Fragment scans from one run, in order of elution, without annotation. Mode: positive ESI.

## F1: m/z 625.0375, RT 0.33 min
622.029 | 100%; 623.031 | 23%; 540.006 | 13%; 477.989 | 5%; 558.017 | 4%; 475.994 | 3%; 455.988 | 2%; 393.971 | 2%; 541.008 | 2%

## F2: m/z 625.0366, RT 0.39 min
622.029 | 100%; 623.032 | 23%; 540.006 | 12%; 477.989 | 5%; 558.016 | 4%; 475.994 | 3%; 393.971 | 3%; 455.988 | 2%; 541.008 | 2%

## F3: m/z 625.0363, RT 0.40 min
622.029 | 100%; 623.032 | 23%; 540.006 | 13%; 477.989 | 5%; 558.017 | 4%; 393.971 | 3%; 475.993 | 3%; 455.987 | 3%; 541.009 | 2%; 413.976 | 2%

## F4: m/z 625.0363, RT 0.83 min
622.029 | 100%; 623.031 | 23%; 540.007 | 13%; 477.989 | 5%; 558.017 | 4%; 475.994 | 3%; 393.971 | 3%; 455.987 | 2%; 541.009 | 2%

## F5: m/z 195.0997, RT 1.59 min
135.044 | 100%; 107.049 | 44%; 109.102 | 10%; 139.076 | 10%; 91.052 | 9%; 123.079 | 8%; 135.119 | 7%; 121.067 | 7%; 148.083 | 6%; 95.082 | 6%; 137.095 | 6%; 82.933 | 6%; 135.006 | 6%; 109.065 | 5%

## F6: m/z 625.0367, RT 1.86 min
622.029 | 100%; 623.031 | 23%; 540.006 | 13%; 477.989 | 5%; 558.018 | 4%; 393.971 | 3%; 475.994 | 3%; 455.988 | 3%; 541.009 | 2%

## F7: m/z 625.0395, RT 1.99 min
622.029 | 100%; 623.031 | 22%; 540.006 | 12%; 477.989 | 5%; 558.017 | 4%; 393.971 | 3%; 475.994 | 3%; 455.988 | 2%

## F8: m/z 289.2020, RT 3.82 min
121.014 | 100%; 137.009 | 56%; 153.003 | 32%; 118.998 | 22%; 123.010 | 11%; 123.080 | 10%; 171.014 | 10%; 155.017 | 10%; 139.007 | 8%; 233.080 | 6%; 101.060 | 6%; 135.082 | 5%; 113.059 | 5%; 159.079 | 5%; 77.005 | 5%; 247.068 | 5%; 104.982 | 5%; 169.088 | 5%; 122.015 | 4%; 121.102 | 4%; 118.976 | 4%; 107.087 | 4%; 145.104 | 4%; 154.003 | 4%; 123.116 | 4%; 111.046 | 4%; 138.989 | 4%; 127.075 | 3%; 109.063 | 3%; 75.027 | 3%; 133.064 | 3%; 175.114 | 3%; 119.088 | 3%; 151.111 | 3%; 149.130 | 3%; 82.073 | 3%

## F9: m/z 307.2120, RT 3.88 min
121.014 | 100%; 137.008 | 46%; 153.003 | 26%; 122.013 | 13%; 123.080 | 12%; 205.110 | 9%; 171.014 | 8%; 123.009 | 7%; 155.021 | 7%; 118.998 | 5%; 251.133 | 5%; 157.015 | 5%; 305.134 | 5%; 221.105 | 4%; 163.072 | 4%; 139.007 | 4%; 151.072 | 4%; 145.048 | 3%; 154.009 | 3%; 251.087 | 3%; 121.100 | 3%; 149.133 | 3%; 164.075 | 3%; 145.102 | 3%; 223.120 | 3%; 191.103 | 3%; 95.048 | 3%; 135.084 | 3%; 237.115 | 3%; 133.032 | 3%; 133.100 | 3%; 163.112 | 3%; 167.071 | 3%; 120.090 | 3%; 227.092 | 3%; 247.094 | 3%

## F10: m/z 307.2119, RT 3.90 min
121.014 | 100%; 137.009 | 51%; 153.004 | 25%; 122.015 | 15%; 118.997 | 12%; 171.015 | 10%; 123.080 | 8%; 138.010 | 8%; 155.016 | 6%; 123.015 | 6%; 122.992 | 5%; 156.994 | 5%; 205.105 | 4%; 109.067 | 4%; 139.003 | 4%; 154.008 | 4%; 137.095 | 4%; 123.117 | 4%; 136.076 | 4%; 111.079 | 4%; 219.073 | 4%; 305.134 | 4%; 223.119 | 3%; 169.045 | 3%; 251.127 | 3%; 120.000 | 3%; 157.015 | 3%; 191.105 | 3%; 99.047 | 3%; 111.046 | 3%; 251.088 | 3%; 172.999 | 3%; 163.075 | 2%; 135.117 | 2%; 185.052 | 2%; 249.071 | 2%

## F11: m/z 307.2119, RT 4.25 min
121.013 | 100%; 137.009 | 59%; 153.004 | 19%; 122.013 | 14%; 118.998 | 13%; 155.018 | 9%; 138.009 | 8%; 139.007 | 7%; 205.107 | 7%; 249.109 | 7%; 123.080 | 6%; 123.009 | 6%; 156.077 | 5%; 122.990 | 5%; 251.124 | 4%; 104.981 | 4%; 109.064 | 4%; 171.016 | 4%; 223.116 | 3%; 105.072 | 3%; 154.999 | 3%; 156.014 | 3%; 121.101 | 3%; 305.138 | 3%; 141.022 | 3%; 97.065 | 2%; 154.004 | 2%; 175.000 | 2%; 221.105 | 2%; 79.055 | 2%; 223.092 | 2%; 135.081 | 2%; 205.083 | 2%

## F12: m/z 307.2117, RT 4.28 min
121.013 | 100%; 137.008 | 48%; 153.003 | 21%; 171.014 | 11%; 155.019 | 10%; 205.108 | 8%; 122.014 | 8%; 118.997 | 6%; 138.008 | 5%; 156.077 | 5%; 123.009 | 4%; 139.007 | 4%; 223.121 | 3%; 104.984 | 3%; 81.071 | 3%; 122.990 | 3%; 123.077 | 2%; 111.082 | 2%; 169.086 | 2%; 156.992 | 2%

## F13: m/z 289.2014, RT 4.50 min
121.014 | 100%; 137.008 | 65%; 153.003 | 25%; 118.998 | 19%; 171.015 | 10%; 122.013 | 9%; 104.982 | 8%; 138.008 | 7%; 155.020 | 7%; 123.010 | 7%; 139.004 | 6%; 122.992 | 5%; 138.987 | 3%; 119.998 | 3%; 154.004 | 3%; 123.081 | 3%; 173.014 | 2%

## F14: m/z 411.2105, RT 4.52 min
409.204 | 100%; 162.982 | 65%; 209.078 | 53%; 247.071 | 52%; 223.096 | 32%; 193.085 | 23%; 237.107 | 22%; 181.086 | 21%; 201.063 | 21%; 139.008 | 19%; 393.205 | 19%; 178.977 | 17%; 265.088 | 16%; 285.089 | 16%; 248.078 | 15%; 195.069 | 15%; 229.059 | 15%; 267.083 | 15%; 123.078 | 14%; 394.212 | 14%; 165.054 | 13%; 211.095 | 13%; 266.086 | 13%; 251.095 | 13%; 283.094 | 13%; 123.040 | 13%; 191.071 | 13%; 153.053 | 12%; 161.096 | 12%; 137.058 | 12%; 284.100 | 12%; 251.126 | 12%; 267.132 | 12%; 351.178 | 12%; 163.985 | 12%; 197.990 | 12%

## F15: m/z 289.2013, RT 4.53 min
121.014 | 100%; 137.009 | 60%; 153.004 | 27%; 118.998 | 20%; 122.014 | 12%; 155.019 | 10%; 104.983 | 9%; 171.014 | 8%; 138.008 | 7%; 139.007 | 6%; 123.010 | 6%; 122.993 | 5%; 138.987 | 4%; 123.080 | 3%; 154.005 | 3%; 169.088 | 2%

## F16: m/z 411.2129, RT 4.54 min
411.217 | 100%; 409.202 | 48%; 162.982 | 43%; 209.078 | 23%; 247.071 | 20%; 193.086 | 16%; 223.095 | 15%; 123.041 | 15%; 139.075 | 14%; 97.066 | 13%; 248.076 | 12%; 229.054 | 12%; 393.208 | 11%; 266.085 | 11%; 137.094 | 10%; 139.009 | 10%; 265.086 | 9%; 99.045 | 9%; 163.981 | 9%; 253.104 | 8%; 195.097 | 8%; 196.991 | 8%; 178.976 | 8%; 135.081 | 8%; 153.055 | 8%; 191.065 | 8%; 137.056 | 8%; 207.102 | 7%; 283.100 | 7%; 394.215 | 7%; 351.172 | 7%; 281.135 | 6%; 285.095 | 6%; 153.020 | 6%; 219.068 | 6%; 199.005 | 6%

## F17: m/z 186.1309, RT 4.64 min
99.063 | 100%; 61.011 | 66%; 75.027 | 26%; 97.046 | 19%; 127.094 | 10%; 73.048 | 9%; 63.009 | 8%; 77.004 | 7%; 139.005 | 7%; 115.056 | 6%; 62.009 | 6%; 100.065 | 6%; 123.082 | 6%; 124.084 | 6%; 145.104 | 5%; 85.049 | 5%; 117.073 | 5%; 71.032 | 5%; 95.084 | 5%; 79.021 | 4%; 98.052 | 4%; 91.053 | 4%; 114.951 | 4%; 86.049 | 4%; 128.097 | 4%; 116.970 | 4%; 111.064 | 4%; 77.036 | 3%; 93.067 | 3%; 128.063 | 3%; 96.997 | 3%; 154.965 | 3%; 101.060 | 3%; 123.011 | 3%; 68.058 | 3%; 125.080 | 3%

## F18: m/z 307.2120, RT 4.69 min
121.014 | 100%; 137.008 | 62%; 153.003 | 24%; 122.014 | 15%; 171.014 | 9%; 138.008 | 8%; 118.997 | 7%; 205.108 | 6%; 155.017 | 6%; 139.007 | 5%; 123.009 | 5%; 104.982 | 4%; 223.117 | 4%; 123.081 | 3%; 157.018 | 2%; 239.112 | 2%; 121.102 | 2%

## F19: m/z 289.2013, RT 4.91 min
121.013 | 100%; 137.009 | 60%; 153.003 | 24%; 118.998 | 20%; 122.014 | 12%; 171.014 | 11%; 104.982 | 8%; 155.019 | 7%; 138.009 | 7%; 139.005 | 6%; 123.011 | 5%; 122.993 | 5%; 138.989 | 3%; 154.003 | 3%; 119.999 | 3%

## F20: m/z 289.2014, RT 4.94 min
121.013 | 100%; 137.009 | 58%; 153.003 | 23%; 118.998 | 18%; 171.014 | 9%; 122.014 | 9%; 155.019 | 7%; 104.982 | 7%; 138.008 | 7%; 123.010 | 7%; 139.005 | 4%; 122.993 | 4%; 119.998 | 3%; 154.004 | 2%; 138.988 | 2%

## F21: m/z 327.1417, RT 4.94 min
121.014 | 100%; 137.008 | 60%; 153.003 | 25%; 121.062 | 16%; 123.080 | 16%; 171.014 | 14%; 118.998 | 12%; 205.109 | 12%; 155.020 | 9%; 107.086 | 8%; 123.042 | 7%; 197.078 | 7%; 109.065 | 6%; 223.118 | 6%; 137.094 | 6%; 97.065 | 5%; 164.081 | 5%; 221.102 | 5%; 109.101 | 5%; 147.080 | 5%; 163.072 | 5%; 139.075 | 4%; 104.985 | 4%; 165.090 | 4%; 113.061 | 4%; 151.075 | 4%; 95.085 | 4%; 121.102 | 4%; 151.113 | 4%; 133.103 | 4%; 181.086 | 4%; 157.020 | 3%; 77.006 | 3%; 119.085 | 3%; 93.071 | 3%; 105.071 | 3%

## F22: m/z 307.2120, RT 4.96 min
121.014 | 100%; 137.009 | 54%; 153.003 | 21%; 122.014 | 10%; 118.998 | 9%; 171.015 | 9%; 205.108 | 7%; 155.019 | 7%; 138.009 | 7%; 123.011 | 6%; 104.983 | 5%; 223.117 | 4%; 139.006 | 4%; 154.004 | 3%; 122.992 | 3%; 138.989 | 2%; 139.021 | 2%

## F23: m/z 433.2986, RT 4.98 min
179.001 | 100%; 164.985 | 45%; 194.996 | 42%; 180.981 | 25%; 197.012 | 24%; 213.006 | 17%; 180.002 | 13%; 249.080 | 12%; 229.003 | 11%; 123.044 | 10%; 165.986 | 9%; 433.299 | 9%; 198.990 | 9%; 210.990 | 9%; 267.088 | 8%; 123.080 | 8%; 196.976 | 8%; 214.987 | 8%; 195.996 | 7%; 182.993 | 6%; 198.011 | 6%; 166.982 | 6%; 263.096 | 5%; 139.008 | 5%; 99.045 | 5%; 230.005 | 5%; 209.079 | 4%; 181.981 | 4%; 111.081 | 4%; 97.066 | 4%; 265.104 | 4%; 109.064 | 4%; 197.974 | 4%; 250.080 | 4%; 169.089 | 4%; 214.007 | 3%

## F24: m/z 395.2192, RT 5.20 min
395.225 | 100%; 209.078 | 28%; 123.082 | 22%; 379.232 | 13%; 139.007 | 11%; 379.309 | 11%; 377.215 | 11%; 177.088 | 10%; 211.093 | 10%; 393.230 | 9%; 223.091 | 9%; 237.108 | 9%; 95.087 | 9%; 393.187 | 9%; 393.156 | 8%; 207.098 | 7%; 267.120 | 7%; 235.090 | 7%; 378.203 | 7%; 105.072 | 6%; 163.074 | 6%; 153.021 | 6%; 265.107 | 6%; 335.183 | 6%; 179.110 | 6%; 121.064 | 5%; 97.066 | 5%; 181.081 | 5%; 121.100 | 5%; 209.028 | 5%; 309.169 | 5%; 99.043 | 5%; 255.086 | 5%; 289.138 | 5%; 115.076 | 5%; 149.096 | 5%

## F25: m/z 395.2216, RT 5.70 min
395.223 | 100%; 379.314 | 15%; 123.080 | 12%; 377.213 | 11%; 209.081 | 7%; 237.109 | 6%; 193.083 | 6%; 267.118 | 5%; 139.075 | 5%; 139.111 | 5%; 165.054 | 5%; 113.058 | 5%; 181.083 | 5%; 179.104 | 4%; 335.142 | 4%; 149.055 | 4%; 223.096 | 4%; 139.006 | 4%; 393.180 | 4%; 380.320 | 4%; 379.226 | 4%; 121.064 | 4%; 221.114 | 3%; 123.042 | 3%; 153.025 | 3%; 147.047 | 3%; 179.065 | 3%; 81.067 | 3%; 165.090 | 3%; 235.132 | 3%; 149.096 | 3%; 378.213 | 3%; 169.087 | 3%; 197.048 | 3%; 153.053 | 3%; 177.093 | 3%

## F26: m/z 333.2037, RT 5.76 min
333.203 | 100%; 121.102 | 16%; 123.079 | 13%; 109.066 | 13%; 95.087 | 12%; 169.086 | 12%; 277.140 | 12%; 331.188 | 12%; 295.213 | 9%; 203.104 | 9%; 139.010 | 8%; 133.103 | 8%; 135.082 | 8%; 151.074 | 7%; 153.024 | 7%; 122.108 | 7%; 277.179 | 7%; 123.042 | 6%; 275.131 | 6%; 119.088 | 6%; 165.053 | 6%; 191.109 | 6%; 163.073 | 6%; 183.120 | 6%; 135.120 | 6%; 107.087 | 6%; 175.110 | 6%; 139.083 | 6%; 99.062 | 5%; 207.140 | 5%

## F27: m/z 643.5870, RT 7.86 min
137.008 | 100%; 121.013 | 94%; 391.305 | 58%; 329.158 | 36%; 209.079 | 36%; 137.057 | 35%; 153.004 | 31%; 123.042 | 31%; 373.294 | 29%; 197.078 | 28%; 181.083 | 27%; 255.121 | 27%; 643.587 | 26%; 267.122 | 23%; 171.014 | 23%; 341.157 | 22%; 237.111 | 21%; 123.079 | 20%; 625.578 | 19%; 138.009 | 18%; 155.018 | 17%; 392.313 | 17%; 195.098 | 17%; 295.118 | 17%; 183.063 | 16%; 640.560 | 16%; 223.095 | 16%; 389.294 | 16%; 211.095 | 15%; 407.299 | 15%; 122.014 | 14%; 295.153 | 14%; 193.082 | 14%; 253.106 | 14%; 154.005 | 13%; 281.134 | 13%

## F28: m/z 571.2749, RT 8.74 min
123.041 | 100%; 181.084 | 83%; 197.078 | 58%; 329.156 | 56%; 137.057 | 52%; 237.110 | 52%; 123.080 | 51%; 209.078 | 50%; 255.120 | 45%; 195.099 | 44%; 311.146 | 43%; 325.161 | 37%; 253.106 | 35%; 267.119 | 35%; 295.154 | 34%; 283.114 | 31%; 177.090 | 31%; 183.061 | 28%; 179.068 | 26%; 193.085 | 26%; 121.062 | 26%; 139.075 | 25%; 235.132 | 25%; 239.088 | 25%; 211.095 | 22%; 223.092 | 22%; 295.112 | 22%; 251.129 | 22%; 313.160 | 22%; 179.106 | 21%; 253.141 | 21%; 327.136 | 21%; 571.271 | 20%; 251.088 | 20%; 269.135 | 20%; 309.168 | 19%

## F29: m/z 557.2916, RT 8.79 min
123.042 | 100%; 181.083 | 67%; 237.109 | 63%; 195.099 | 58%; 209.079 | 55%; 197.079 | 54%; 123.080 | 45%; 255.121 | 43%; 137.057 | 37%; 313.159 | 36%; 251.124 | 35%; 235.132 | 35%; 295.152 | 35%; 193.084 | 34%; 295.118 | 34%; 309.169 | 32%; 183.064 | 32%; 557.288 | 29%; 223.093 | 28%; 309.130 | 26%; 329.160 | 25%; 311.147 | 24%; 293.136 | 24%; 179.066 | 23%; 267.120 | 22%; 369.188 | 22%; 555.280 | 22%; 177.088 | 21%; 165.089 | 21%; 97.066 | 21%; 239.127 | 21%; 253.107 | 21%; 365.192 | 21%; 221.115 | 20%; 281.137 | 20%; 163.071 | 19%

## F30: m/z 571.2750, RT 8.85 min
569.532 | 100%; 123.042 | 84%; 209.079 | 62%; 181.083 | 52%; 329.160 | 51%; 197.080 | 46%; 551.521 | 44%; 137.057 | 41%; 313.163 | 40%; 255.121 | 38%; 237.107 | 34%; 195.098 | 31%; 193.083 | 29%; 223.096 | 28%; 311.147 | 28%; 267.120 | 28%; 211.094 | 23%; 552.530 | 23%; 325.159 | 23%; 569.302 | 23%; 251.092 | 23%; 183.063 | 22%; 97.065 | 22%; 193.120 | 22%; 279.120 | 22%; 327.141 | 21%; 123.080 | 20%; 295.152 | 20%; 323.144 | 19%; 253.105 | 19%; 139.075 | 19%; 271.117 | 19%; 283.116 | 19%; 251.125 | 18%; 341.156 | 17%; 113.061 | 17%

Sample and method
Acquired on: maXis
Method: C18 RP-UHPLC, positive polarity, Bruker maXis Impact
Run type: blank
Title: CIAO C18-LC-MS/MS Positive Polarity
